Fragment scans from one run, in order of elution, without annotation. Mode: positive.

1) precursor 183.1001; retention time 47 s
```
(183.0999 1000)
(159.9699 165)
(141.9588 85)
(143.0625 50)
(113.9677 42)
(148.9754 42)
(141.0044 39)
(177.9936 37)
(155.1056 36)
(119.0865 33)
(136.0766 33)
(131.9726 30)
(159.0264 30)
(83.0183 29)
```

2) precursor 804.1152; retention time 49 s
```
(183.1005 1000)
(644.0151 202)
(181.0824 156)
(184.1008 99)
(623.8394 67)
(664.1097 67)
(293.9350 59)
(645.0204 59)
(434.7228 57)
(663.0108 57)
(588.0383 55)
(599.8430 55)
(185.1007 51)
(578.9370 51)
```

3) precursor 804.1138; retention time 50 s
```
(183.1001 1000)
(643.9874 186)
(488.9738 117)
(184.0999 108)
(739.0937 102)
(480.7839 96)
(318.8577 93)
(448.5054 93)
(622.0424 90)
(462.8375 87)
(524.8594 87)
(180.0689 81)
(422.9859 81)
(149.0141 72)
```

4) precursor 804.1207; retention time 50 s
```
(183.1005 1000)
(184.1026 120)
(643.9995 105)
(181.0884 70)
(591.9879 46)
(645.0181 43)
(670.5065 35)
(185.0430 33)
(515.9630 32)
(175.0599 27)
(769.9066 27)
(249.0449 25)
(428.9848 25)
(593.0496 25)
```

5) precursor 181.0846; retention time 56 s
```
(181.0848 1000)
(171.0825 108)
(177.9769 96)
(159.9708 83)
(84.9603 51)
(123.0423 40)
(141.9579 34)
(155.0668 34)
(168.0217 34)
```

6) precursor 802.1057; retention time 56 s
```
(183.1008 1000)
(181.0860 699)
(184.1050 223)
(644.0142 173)
(168.0651 107)
(622.0384 107)
(336.9558 101)
(467.5104 83)
(520.4561 83)
(520.9002 83)
(458.9226 68)
(485.4843 68)
(645.0203 68)
(360.1337 65)
```

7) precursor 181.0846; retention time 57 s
```
(181.0832 1000)
(159.9689 167)
(164.9896 71)
(171.0180 64)
(147.0585 60)
(121.0575 58)
(140.9888 49)
(157.9755 47)
(123.0404 45)
(178.0493 45)
(141.9497 43)
(84.9594 39)
(93.0587 39)
(177.9777 39)
```

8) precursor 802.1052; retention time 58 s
```
(183.0987 1000)
(181.0819 472)
(644.0012 180)
(184.1010 177)
(532.0678 69)
(258.9784 67)
(759.9638 67)
(182.0957 65)
(185.0424 58)
(465.6737 58)
(454.7622 54)
(711.1194 54)
(177.0564 52)
(183.0420 52)
```

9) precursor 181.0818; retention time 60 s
```
(181.0826 1000)
(159.9720 61)
(167.0020 60)
(88.9492 41)
(138.0629 41)
(163.0772 41)
(165.0940 38)
(144.9885 36)
```

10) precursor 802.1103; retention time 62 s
```
(181.0842 1000)
(183.1003 547)
(644.0114 361)
(184.1037 108)
(622.0361 89)
(607.0189 86)
(543.5389 83)
(622.9341 81)
(709.8024 81)
(135.0029 72)
(183.0723 72)
(552.9685 72)
(616.0923 72)
(640.9528 72)
```

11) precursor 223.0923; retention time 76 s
```
(223.0934 1000)
(191.0428 86)
(211.9753 76)
(139.0856 71)
(210.0888 66)
(150.9942 64)
(142.9993 49)
(205.0865 49)
(147.0666 47)
(119.0485 39)
(182.9577 39)
(207.0497 39)
```

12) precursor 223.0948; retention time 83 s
```
(223.0957 1000)
(152.9642 75)
(199.9975 72)
(82.0634 70)
(162.9469 70)
(173.0128 67)
(180.0449 67)
(164.9162 64)
(216.9678 64)
(201.9253 55)
```

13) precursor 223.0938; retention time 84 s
```
(223.0967 1000)
(200.7799 107)
(200.0022 98)
(205.0853 92)
(198.9993 89)
(182.9966 69)
(201.0391 61)
```

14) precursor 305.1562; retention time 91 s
```
(305.1606 1000)
(214.8794 90)
(219.1167 90)
(207.0890 79)
(235.0298 70)
(156.0011 65)
(191.1342 65)
(273.1227 62)
(185.0357 59)
(251.1179 59)
(203.7631 56)
(282.0330 56)
(179.0639 51)
(303.1577 51)
```

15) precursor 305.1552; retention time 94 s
```
(305.1575 1000)
(137.0586 105)
(296.1914 92)
(140.9867 87)
(257.0268 85)
(149.1386 75)
(266.0798 72)
(278.9703 70)
(131.0034 60)
(269.9998 55)
(131.0808 52)
(114.0760 45)
(243.0410 45)
```

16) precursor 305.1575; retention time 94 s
```
(305.1585 1000)
(125.0591 101)
(190.9508 95)
(214.9985 95)
(257.9328 95)
(285.9749 88)
(220.9970 82)
(137.0594 79)
(247.0824 66)
(265.0220 60)
```

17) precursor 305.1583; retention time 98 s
```
(305.1590 1000)
(137.0599 125)
(153.0666 61)
(121.0681 50)
(176.1613 39)
(242.1463 36)
(206.9952 32)
(264.9911 32)
(303.1422 29)
```

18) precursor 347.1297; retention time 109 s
```
(185.0807 1000)
(154.0617 255)
(153.0558 183)
(125.0569 119)
(186.0879 109)
(209.0474 85)
(169.0413 74)
(336.9407 68)
(150.0045 64)
(167.0686 60)
(187.0912 55)
(167.0173 53)
(228.9065 53)
(306.0061 51)
```

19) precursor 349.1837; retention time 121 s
```
(349.1856 1000)
(185.0806 173)
(153.0562 38)
(341.9850 20)
(308.0157 19)
(154.0649 17)
(186.0708 17)
(338.9977 16)
(277.0666 15)
(303.8942 14)
(185.0448 13)
(347.1684 13)
(183.0784 12)
(153.0336 11)
```

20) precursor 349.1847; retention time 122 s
```
(349.1837 1000)
(185.0818 104)
(153.0533 41)
(186.0927 23)
(211.0791 18)
(248.0685 18)
(125.0586 17)
(319.2617 15)
(185.0216 13)
(294.1278 13)
(325.0870 12)
(231.1300 11)
(152.1210 10)
(237.0852 9)
```

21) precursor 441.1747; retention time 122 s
```
(441.1769 1000)
(202.0419 128)
(215.1318 107)
(320.1137 104)
(203.0121 98)
(236.0219 88)
(319.0666 85)
(125.1021 79)
(133.9704 79)
(398.8159 79)
(135.0419 76)
(270.0767 73)
(280.1212 73)
(145.0152 67)
```

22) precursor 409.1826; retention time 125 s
```
(409.1846 1000)
(365.1481 152)
(233.0673 149)
(209.0728 139)
(303.1109 102)
(324.9860 102)
(211.9589 93)
(290.0161 87)
(297.0450 84)
(345.0516 84)
(366.1493 84)
(403.0259 81)
(279.0988 77)
(407.2220 77)
```

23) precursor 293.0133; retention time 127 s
```
(293.0155 1000)
(209.0201 120)
(220.0704 103)
(190.0669 85)
(199.0639 85)
(174.0733 71)
(236.0925 68)
(291.1126 68)
(119.0480 66)
(125.0933 63)
(199.9602 60)
(271.0328 60)
(145.0504 57)
(215.0679 57)
```

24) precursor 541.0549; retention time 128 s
```
(271.0315 1000)
(156.0102 533)
(272.0363 140)
(267.1177 92)
(273.0325 88)
(327.0901 84)
(219.0093 82)
(269.1393 78)
(339.0401 68)
(471.5281 64)
(233.0699 56)
(444.9737 54)
(467.0707 54)
(237.1061 52)
```

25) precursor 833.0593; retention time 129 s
```
(293.0132 1000)
(209.0809 139)
(563.0434 123)
(344.9995 100)
(311.0235 84)
(295.0052 81)
(294.0123 79)
(305.0915 68)
(618.1973 65)
(325.0895 58)
(316.9835 54)
(830.4828 53)
(108.0446 51)
(564.0444 51)
```

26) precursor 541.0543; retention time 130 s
```
(271.0339 1000)
(156.0108 463)
(269.1354 104)
(272.0316 86)
(219.0164 83)
(273.0300 70)
(158.0056 58)
(441.0867 45)
(274.0932 42)
(271.9852 32)
(538.2326 32)
(162.0904 31)
(409.2054 31)
(123.0436 29)
```

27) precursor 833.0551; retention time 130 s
```
(293.0146 1000)
(563.0432 247)
(294.0163 130)
(271.0320 119)
(295.0140 113)
(313.0272 67)
(829.0298 50)
(334.0390 49)
(565.0289 49)
(591.5004 49)
(644.0168 49)
(326.2043 44)
(293.7574 40)
(390.4767 40)
```

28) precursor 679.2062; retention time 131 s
```
(409.1811 1000)
(410.1902 138)
(271.0333 117)
(409.2283 92)
(209.1526 71)
(546.5595 58)
(459.0231 57)
(673.2548 57)
(393.0027 55)
(597.0133 55)
(348.0989 52)
(294.1479 51)
(412.1973 49)
(473.0386 49)
```

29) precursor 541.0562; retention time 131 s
```
(271.0323 1000)
(156.0125 268)
(272.0359 141)
(269.1377 62)
(283.1503 54)
(157.0126 35)
(273.0271 35)
(323.1302 28)
(232.0680 28)
(363.0068 27)
(406.1909 27)
(406.6811 27)
(272.1179 25)
(345.1209 25)
```

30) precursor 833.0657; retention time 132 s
```
(293.0140 1000)
(563.0505 207)
(295.0100 205)
(294.0173 157)
(680.0532 58)
(281.9897 57)
(410.1995 57)
(193.0919 46)
(564.9779 46)
(535.2016 44)
(415.9725 41)
(566.0273 39)
(180.1097 37)
(216.9971 37)
```

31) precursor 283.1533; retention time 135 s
```
(283.1502 1000)
(177.1091 129)
(214.0712 123)
(97.0275 79)
(243.0520 79)
(199.9468 77)
(265.1366 77)
(265.0790 71)
(216.0275 68)
(125.0976 63)
(211.0957 63)
(266.1571 63)
(281.1560 60)
(281.1417 49)
```

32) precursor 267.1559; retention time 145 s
```
(267.1587 1000)
(193.0626 96)
(222.0466 96)
(208.1079 77)
(207.1378 74)
(168.9989 70)
(219.1494 67)
(240.1572 64)
(171.1512 61)
(133.0828 58)
(197.0320 54)
(252.8047 54)
```

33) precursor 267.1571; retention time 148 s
```
(267.1591 1000)
(203.1044 110)
(131.1116 100)
(124.9889 90)
(169.0059 90)
(181.0821 84)
(251.0804 84)
(168.0718 81)
(262.0408 81)
(265.1479 81)
(102.9710 74)
(213.9631 74)
(179.0686 71)
(151.0146 61)
```

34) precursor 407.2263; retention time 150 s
```
(407.2263 1000)
(193.0811 71)
(240.0942 65)
(346.0007 65)
(239.0882 63)
(181.0861 61)
(315.1875 61)
(151.0738 59)
(241.1123 55)
(310.9939 53)
(352.0609 53)
(270.1107 49)
(249.1122 47)
(393.9737 47)
```

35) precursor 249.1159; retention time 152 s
```
(249.1156 1000)
(219.0993 263)
(162.0940 111)
(175.0688 97)
(159.0730 93)
(187.0889 90)
(203.0210 90)
(197.0409 86)
(189.0878 83)
(203.0004 83)
(133.0637 80)
(163.0325 80)
(233.1011 80)
(109.0601 76)
```

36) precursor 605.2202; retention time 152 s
```
(605.2238 1000)
(443.1760 79)
(602.7332 79)
(515.8014 76)
(323.1477 68)
(526.1568 68)
(294.1716 65)
(513.0787 63)
(310.9526 61)
(365.1070 57)
(496.1783 55)
(305.1201 53)
(422.0588 52)
(207.0422 44)
```

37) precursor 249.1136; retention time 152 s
```
(249.1118 1000)
(159.0817 170)
(167.0641 104)
(189.0934 100)
(145.0625 94)
(184.0831 91)
(172.0474 87)
(128.0616 80)
(233.0805 70)
(160.0844 63)
(129.0681 59)
(183.0778 59)
(206.0893 59)
(191.1001 57)
```

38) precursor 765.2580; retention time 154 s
```
(765.2513 1000)
(583.1702 123)
(629.7129 108)
(248.1059 105)
(603.1938 105)
(267.1352 99)
(614.1842 99)
(188.0491 96)
(561.6216 96)
(640.6576 93)
(667.2198 87)
(384.1029 81)
(406.9554 81)
(724.1299 75)
```

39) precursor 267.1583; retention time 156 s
```
(267.1563 1000)
(249.1108 244)
(250.1185 133)
(188.0764 102)
(164.0501 95)
(172.0102 84)
(174.0698 84)
(185.0530 84)
(141.0866 77)
(209.1170 72)
(177.0940 65)
(211.0734 65)
(161.0832 60)
(188.0445 60)
```

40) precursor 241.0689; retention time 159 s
```
(241.0693 1000)
(181.0493 142)
(95.0474 109)
(159.0633 109)
(217.0507 81)
(200.1315 72)
(93.0659 70)
(182.0522 65)
(190.0852 61)
(198.0080 59)
(123.0787 57)
(134.1228 57)
(183.0059 57)
(170.0884 52)
```

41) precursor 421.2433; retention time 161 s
```
(421.2386 1000)
(167.0688 115)
(405.1867 110)
(387.1830 94)
(419.2337 88)
(342.1926 76)
(266.8678 74)
(415.7022 74)
(187.1076 72)
(413.8922 70)
(203.0608 65)
(268.0068 65)
(316.1577 65)
(267.7797 63)
```

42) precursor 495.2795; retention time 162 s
```
(495.2808 1000)
(493.2758 134)
(179.1400 87)
(387.8097 55)
(258.1024 53)
(492.3020 53)
(247.0490 49)
(314.0795 49)
(385.0880 49)
(297.1575 48)
(316.1674 46)
(346.0703 46)
(157.0149 44)
(195.0683 44)
```

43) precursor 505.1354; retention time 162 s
```
(505.1327 1000)
(209.1569 244)
(181.0473 210)
(191.1480 171)
(122.0741 115)
(503.1379 115)
(133.0860 92)
(430.0755 92)
(193.0971 87)
(149.1301 81)
(293.1143 81)
(464.1971 78)
(219.2091 76)
(333.0632 76)
```

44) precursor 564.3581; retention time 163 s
```
(547.3262 1000)
(564.3625 931)
(133.0879 364)
(548.3305 322)
(89.0576 260)
(177.0921 138)
(368.1332 123)
(307.1530 115)
(235.0361 107)
(461.2683 107)
(135.0927 103)
(438.0528 103)
(255.0334 100)
(448.0772 100)
```

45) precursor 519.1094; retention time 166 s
```
(519.1144 1000)
(181.0468 116)
(267.1571 85)
(432.7816 78)
(427.0236 76)
(483.3146 76)
(415.2512 74)
(177.1072 72)
(455.0976 65)
(499.1490 65)
(295.1621 63)
(413.0226 58)
(143.1105 56)
(275.1217 54)
```

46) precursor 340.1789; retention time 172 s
```
(340.1775 1000)
(249.0455 64)
(170.0602 62)
(234.9422 62)
(169.1006 58)
(324.1464 58)
(133.0804 56)
(338.1634 53)
(89.0584 51)
(153.0461 51)
(251.0585 49)
(163.0496 47)
(203.0659 47)
(279.0975 47)
```

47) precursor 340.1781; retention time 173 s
```
(340.1794 1000)
(161.0163 119)
(168.1096 119)
(155.0008 108)
(217.0769 108)
(243.0512 108)
(151.0318 102)
(257.1362 102)
(278.0790 102)
(96.0832 98)
(324.2251 95)
(138.9872 92)
(191.0317 88)
(275.9422 85)
```

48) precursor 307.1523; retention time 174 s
```
(307.1547 1000)
(305.1405 204)
(211.0788 134)
(139.0512 110)
(228.0930 104)
(198.9240 100)
(227.0687 100)
(293.1315 100)
(166.0772 97)
(287.1074 94)
(245.0011 90)
(201.0122 87)
(285.1502 84)
(235.0268 80)
```

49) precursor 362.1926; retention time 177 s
```
(362.1937 1000)
(245.0635 127)
(241.2849 97)
(144.0775 94)
(89.0622 91)
(251.0819 83)
(227.0585 80)
(305.1478 80)
(306.1155 78)
(188.0329 75)
(213.0932 69)
(306.9865 69)
(285.9913 64)
(353.8905 64)
```

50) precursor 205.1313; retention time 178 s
```
(205.1338 1000)
(178.1186 111)
(173.0589 103)
(179.1402 82)
(187.1518 72)
(153.0581 70)
(158.9957 55)
(167.0119 53)
(168.1446 53)
(155.0623 48)
```

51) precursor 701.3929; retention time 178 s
```
(701.3979 1000)
(644.0135 263)
(310.9294 77)
(518.6161 77)
(679.4202 70)
(181.0517 68)
(345.0276 66)
(680.4825 63)
(183.0662 59)
(475.5778 59)
(506.1744 59)
(298.1253 57)
(445.1605 57)
(453.0419 57)
```

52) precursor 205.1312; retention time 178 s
```
(205.1326 1000)
(178.1205 136)
(172.0561 36)
(203.1122 32)
(182.0352 24)
(185.0814 24)
(197.0857 23)
(176.0389 22)
(179.0222 21)
(85.0261 20)
(128.9588 20)
(155.0136 17)
(197.1313 17)
(202.0813 17)
```

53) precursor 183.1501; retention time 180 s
```
(156.1396 1000)
(183.1539 529)
(159.9748 120)
(157.1381 106)
(165.0945 70)
(140.1590 68)
(177.9809 64)
(122.0922 60)
(165.1374 60)
(170.0621 60)
(113.9630 48)
(118.9436 46)
(95.0153 38)
(151.0413 36)
```

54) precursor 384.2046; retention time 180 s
```
(384.2069 1000)
(89.0588 70)
(169.0165 56)
(330.0325 56)
(177.1186 55)
(200.9940 53)
(343.1080 53)
(323.0285 50)
(290.0038 49)
(208.1110 46)
(269.0894 46)
(168.1018 43)
(188.1115 43)
(246.1059 43)
```

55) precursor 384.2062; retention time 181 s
```
(384.2042 1000)
(205.1361 135)
(191.1314 114)
(381.6832 107)
(365.2459 103)
(332.2841 97)
(311.1563 90)
(315.8781 90)
(123.0488 79)
(134.0885 79)
(158.0275 76)
(227.0710 76)
(224.9945 72)
(264.0305 69)
```

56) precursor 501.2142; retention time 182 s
```
(501.2085 1000)
(444.2122 125)
(382.1314 88)
(79.0534 75)
(323.0747 71)
(440.1136 67)
(420.0770 65)
(450.9513 62)
(229.0867 52)
(250.0336 52)
(421.1277 52)
(332.1414 50)
(383.1404 50)
(249.9630 47)
```

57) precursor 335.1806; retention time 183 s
```
(335.1839 1000)
(151.0967 169)
(333.1335 161)
(333.1639 159)
(89.0596 156)
(269.0750 79)
(188.1023 71)
(129.0556 69)
(276.1213 66)
(99.0797 61)
(210.1164 61)
(166.0903 59)
(154.0114 56)
(187.1184 56)
```

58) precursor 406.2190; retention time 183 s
```
(406.2160 1000)
(403.7110 159)
(177.1050 66)
(404.1867 60)
(174.0710 50)
(210.1156 47)
(403.1967 45)
(404.0278 45)
(339.0435 43)
(203.0544 42)
(238.0038 39)
(262.1231 39)
(395.7256 39)
(177.9034 38)
```

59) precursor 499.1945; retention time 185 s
```
(499.2003 1000)
(497.1710 135)
(205.1504 88)
(254.0280 77)
(438.5286 73)
(471.2556 73)
(496.6695 73)
(289.1082 69)
(384.9978 69)
(446.4130 69)
(210.0887 62)
(211.0202 60)
(103.0724 58)
(416.1698 58)
```

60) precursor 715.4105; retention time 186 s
```
(715.4013 1000)
(353.2194 139)
(713.2292 115)
(463.9771 108)
(451.0768 101)
(531.4833 98)
(659.1946 98)
(346.0401 95)
(183.1066 91)
(570.0745 91)
(584.1152 88)
(599.4255 88)
(607.1074 84)
(651.7752 81)
```

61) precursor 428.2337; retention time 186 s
```
(89.0587 1000)
(232.0695 478)
(267.1919 456)
(133.0819 422)
(144.0773 400)
(365.1163 400)
(417.2412 378)
(286.0163 367)
(218.1082 355)
(158.0595 344)
(228.0886 333)
(426.2130 333)
(384.1727 300)
(221.1345 289)
```

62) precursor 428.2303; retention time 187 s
```
(428.2327 1000)
(177.1094 89)
(210.1163 71)
(425.7509 64)
(417.2515 56)
(167.0821 55)
(425.7273 55)
(217.0499 53)
(276.1788 47)
(353.0342 42)
(232.1390 40)
(243.1422 39)
(314.0473 35)
(346.1236 35)
```

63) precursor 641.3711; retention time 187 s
```
(641.3716 1000)
(351.1821 66)
(183.0335 59)
(458.1237 59)
(422.2903 57)
(422.9446 57)
(479.3554 57)
(487.4065 57)
(506.6560 55)
(528.1335 54)
(622.0136 54)
(215.0550 52)
(241.0149 52)
(288.1796 52)
```

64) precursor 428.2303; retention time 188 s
```
(428.2294 1000)
(259.0863 83)
(232.1353 80)
(425.2182 78)
(426.0536 76)
(133.0860 70)
(161.0080 59)
(375.2471 59)
(133.1017 57)
(331.2254 57)
(345.9990 56)
(337.0716 54)
(219.1010 52)
(290.9759 52)
```

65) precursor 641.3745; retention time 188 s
```
(641.3708 1000)
(299.0923 59)
(210.9228 56)
(515.0933 56)
(380.1400 53)
(292.0918 51)
(341.1132 51)
(137.0602 50)
(227.1108 50)
(412.0133 50)
(357.9907 47)
(381.1548 47)
(570.9783 47)
(501.0809 45)
```

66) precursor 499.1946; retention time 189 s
```
(499.1970 1000)
(151.0341 149)
(212.0882 111)
(203.0257 107)
(313.1008 107)
(206.0574 97)
(352.9705 97)
(389.0533 97)
(241.0952 93)
(393.0768 93)
(141.0596 90)
(497.1393 90)
(153.0517 83)
(109.0348 80)
```

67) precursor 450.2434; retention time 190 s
```
(450.2438 1000)
(447.7465 74)
(448.2587 51)
(267.1379 50)
(240.1108 48)
(297.0098 45)
(183.0786 42)
(258.0700 42)
(239.0923 39)
(269.1306 39)
(276.1568 39)
(298.1735 39)
(228.8764 38)
(319.1505 38)
```

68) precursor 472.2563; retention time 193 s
```
(472.2557 1000)
(469.2499 64)
(166.0925 60)
(469.7532 53)
(470.2889 53)
(470.2473 52)
(447.2401 50)
(461.2697 47)
(190.0632 40)
(254.1335 39)
(210.1212 37)
(253.7377 37)
(267.1445 37)
(313.8045 36)
```

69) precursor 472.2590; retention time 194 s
```
(472.2552 1000)
(210.1175 189)
(469.7446 180)
(188.1058 70)
(313.0845 70)
(327.1012 70)
(192.0831 68)
(354.0577 68)
(417.7327 68)
(144.0805 66)
(273.0938 66)
(343.0435 66)
(274.0738 64)
(392.0612 64)
```

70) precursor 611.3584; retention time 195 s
```
(611.3675 1000)
(177.1113 133)
(609.3375 91)
(151.0413 86)
(295.2646 84)
(375.2228 84)
(343.0463 81)
(382.9766 76)
(586.2974 76)
(420.0001 74)
(542.0146 74)
(609.2892 74)
(333.0511 71)
(481.4911 71)
```

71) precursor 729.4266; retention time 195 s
```
(729.4244 1000)
(621.2710 84)
(195.0314 79)
(210.0128 79)
(341.2183 79)
(601.9822 73)
(635.6974 73)
(131.0786 68)
(409.0085 68)
(412.1340 68)
(421.0945 68)
(341.0010 63)
(384.4288 60)
(446.9766 60)
```

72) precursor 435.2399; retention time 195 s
```
(435.2372 1000)
(433.2295 174)
(304.0330 104)
(195.1219 89)
(169.0334 86)
(166.0948 83)
(275.9776 83)
(333.9443 81)
(333.1122 78)
(129.0661 70)
(293.1460 70)
(137.0622 68)
(173.1303 68)
(310.0526 68)
```

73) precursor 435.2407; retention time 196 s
```
(435.2398 1000)
(432.7344 185)
(163.0807 127)
(391.2145 114)
(342.0629 111)
(161.1310 105)
(248.1187 99)
(397.6601 99)
(323.0088 93)
(199.0404 89)
(174.0784 83)
(274.0987 83)
(167.1049 80)
(187.0771 80)
```

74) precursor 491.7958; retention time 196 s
```
(483.2929 1000)
(210.1186 865)
(133.0697 654)
(243.1507 654)
(276.1542 615)
(195.0008 577)
(193.0552 558)
(471.5320 538)
(175.9828 519)
(165.1234 500)
(201.0121 500)
(178.1168 481)
(457.2355 481)
(89.0597 462)
```

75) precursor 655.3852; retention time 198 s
```
(655.3911 1000)
(295.1537 126)
(653.2267 110)
(549.3966 102)
(618.3177 94)
(289.0373 83)
(653.3185 83)
(565.1643 80)
(228.9125 78)
(307.0297 75)
(644.3798 75)
(358.9279 72)
(621.4675 72)
(516.0269 67)
```

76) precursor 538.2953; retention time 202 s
```
(538.2931 1000)
(210.1308 129)
(133.0910 116)
(536.3270 111)
(281.0147 102)
(315.0383 94)
(401.1123 89)
(536.2877 89)
(507.5121 86)
(528.7882 84)
(349.1883 81)
(355.2231 81)
(217.1054 78)
(380.1244 76)
```

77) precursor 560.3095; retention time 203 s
```
(560.3108 1000)
(89.0585 117)
(232.1302 84)
(557.8272 76)
(557.2798 75)
(172.9444 68)
(407.1168 67)
(558.3385 67)
(239.0618 57)
(303.9771 57)
(239.1070 55)
(549.3407 55)
(527.7936 54)
(339.1472 50)
```

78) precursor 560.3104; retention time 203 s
```
(560.3079 1000)
(558.3089 128)
(549.3149 95)
(410.9879 67)
(474.5764 67)
(201.0836 65)
(373.1404 59)
(490.7525 59)
(232.1345 58)
(369.4409 58)
(274.0242 56)
(194.0268 54)
(328.0615 54)
(253.9246 52)
```

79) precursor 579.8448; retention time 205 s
```
(210.1201 1000)
(571.3254 863)
(199.1191 765)
(320.8248 667)
(579.8391 667)
(317.0912 627)
(219.1147 608)
(409.9594 608)
(443.9822 549)
(209.0906 529)
(276.1478 529)
(251.0846 510)
(466.0697 510)
(562.1389 510)
```

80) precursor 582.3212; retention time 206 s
```
(582.3202 1000)
(221.1362 172)
(579.3306 130)
(291.0298 91)
(579.2756 67)
(579.8178 67)
(262.1349 65)
(372.2020 63)
(427.5188 63)
(531.1600 63)
(580.3095 62)
(493.0420 60)
(269.1935 56)
(232.1261 54)
```

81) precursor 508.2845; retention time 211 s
```
(508.2887 1000)
(420.1763 214)
(242.9087 203)
(147.1108 198)
(261.1470 177)
(317.1349 177)
(308.1340 172)
(81.0653 161)
(195.1090 161)
(349.0314 156)
(144.0915 151)
(281.1122 151)
(393.1392 151)
(506.6065 151)
```

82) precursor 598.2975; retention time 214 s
```
(598.2979 1000)
(184.0754 667)
(595.3617 389)
(596.3495 133)
(596.3749 131)
(254.1484 107)
(408.7962 104)
(354.2058 93)
(233.0716 88)
(271.0904 88)
(538.2991 88)
(231.0606 85)
(429.5287 85)
(464.0276 85)
```

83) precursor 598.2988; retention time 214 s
```
(598.2979 1000)
(184.0743 861)
(595.3674 244)
(596.3771 230)
(124.9995 149)
(188.1019 136)
(133.0867 129)
(384.0905 125)
(456.1580 125)
(524.1091 125)
(301.0374 119)
(596.3048 119)
(315.7187 98)
(404.7285 98)
```

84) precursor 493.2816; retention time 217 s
```
(493.2763 1000)
(491.2651 128)
(188.1161 120)
(414.6536 120)
(263.0727 112)
(231.0847 107)
(269.0987 94)
(133.0928 91)
(438.8784 91)
(283.0869 89)
(490.1967 89)
(166.0870 86)
(397.9944 86)
(349.1879 84)
```

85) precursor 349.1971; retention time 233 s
```
(199.0943 1000)
(289.0040 977)
(207.0587 837)
(339.7292 790)
(174.0751 721)
(230.0378 698)
(259.0303 674)
(284.0443 628)
(337.1316 604)
(288.7513 581)
(139.1181 558)
(274.9316 558)
(336.9476 558)
(263.0902 512)
```

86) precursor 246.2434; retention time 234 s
```
(141.0182 1000)
(156.9823 729)
(114.0559 667)
(214.0958 625)
(165.0076 604)
(212.1358 604)
(226.1039 542)
(226.1221 542)
(155.0367 438)
(208.1067 438)
(193.0016 417)
(200.0990 375)
```

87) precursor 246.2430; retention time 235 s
```
(246.2440 1000)
(126.0630 77)
(229.1174 69)
(218.0683 60)
(135.0151 56)
(210.0124 56)
(243.9518 56)
(153.0501 54)
(228.1785 54)
(83.0898 50)
(127.0155 50)
(145.0276 49)
(193.0828 47)
(233.9258 41)
```

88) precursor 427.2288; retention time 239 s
```
(427.2343 1000)
(425.2476 140)
(199.1066 103)
(402.0561 103)
(233.1688 100)
(355.1282 100)
(245.9446 94)
(305.1190 88)
(362.9598 88)
(125.1081 85)
(146.0788 85)
(249.9697 85)
(107.0844 82)
(241.0348 79)
```

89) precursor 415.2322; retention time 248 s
```
(415.2361 1000)
(237.1108 145)
(185.0377 121)
(179.0407 117)
(380.9890 114)
(126.1049 107)
(413.2279 107)
(411.0497 103)
(99.0505 100)
(89.0620 97)
(290.0973 97)
(287.0980 93)
(299.2086 93)
(406.2068 93)
```

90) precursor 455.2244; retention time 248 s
```
(455.2301 1000)
(245.1382 138)
(171.1094 136)
(80.0541 125)
(211.0968 120)
(427.1725 112)
(247.0832 102)
(383.1467 89)
(187.0285 84)
(81.0686 81)
(390.8902 81)
(125.0951 76)
(188.0269 76)
(309.2290 76)
```

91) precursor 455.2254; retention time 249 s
```
(455.2288 1000)
(267.1254 113)
(227.1286 99)
(417.1421 80)
(133.0916 78)
(351.0318 73)
(250.1636 71)
(318.1474 71)
(437.2825 71)
(233.0718 68)
(326.1316 66)
(165.0414 64)
(295.0607 64)
(414.8799 64)
```
